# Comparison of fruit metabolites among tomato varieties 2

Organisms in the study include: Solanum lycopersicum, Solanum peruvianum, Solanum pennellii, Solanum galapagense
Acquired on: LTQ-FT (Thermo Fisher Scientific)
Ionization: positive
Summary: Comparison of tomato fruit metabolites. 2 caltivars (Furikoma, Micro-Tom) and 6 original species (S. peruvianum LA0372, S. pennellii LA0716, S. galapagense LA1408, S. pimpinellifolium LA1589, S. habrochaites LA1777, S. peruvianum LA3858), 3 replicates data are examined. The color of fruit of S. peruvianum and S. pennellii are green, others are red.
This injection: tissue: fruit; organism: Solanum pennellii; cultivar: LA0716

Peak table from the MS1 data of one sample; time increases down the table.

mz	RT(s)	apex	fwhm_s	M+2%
142.098	1247	8.9e4	16	-
249.207	1251	3.3e4	8	-
379.034	1255	1.5e4	20	-
828.450	1257	1.8e5	8	-
667.374	1257	1.5e5	9	-
1124.498	1257	1.5e5	6	-
504.332	1257	1.1e5	11	-
268.202	1257	1.1e5	8	-
570.790	1257	1.1e5	9	-
495.753	1257	1.0e5	9	-
505.339	1257	7.6e4	8	-
504.324	1257	5.2e4	8	-
667.412	1257	4.8e4	9	-
962.552	1259	1.4e5	8	-
619.216	1259	1.4e5	8	-
325.115	1259	3.6e4	11	-
574.377	1261	1.1e5	6	-
990.500	1262	1.7e5	7	-
1090.591	1262	7.3e4	5	-
463.125	1264	1.7e5	7	-
142.098	1264	8.7e4	23	-
465.104	1264	8.1e4	7	-
810.420	1266	1.6e5	45	-
266.233	1266	2.9e4	14	-
611.289	1266	2.0e4	11	-
610.273	1266	1.6e4	11	-
598.809	1268	1.0e5	9	-
379.040	1268	5.2e4	35	-
377.042	1268	5.0e4	33	-
636.413	1268	4.8e4	9	-
627.811	1268	3.8e4	7	-
382.030	1268	1.3e4	34	-
540.613	1270	4.3e4	33	-
1227.609	1270	3.0e4	12	-
381.036	1270	1.6e4	20	-
610.275	1270	1.6e4	31	-
554.781	1272	1.4e5	7	-
652.407	1272	6.1e4	7	-
563.296	1272	4.9e4	9	-
249.206	1272	3.3e4	25	-
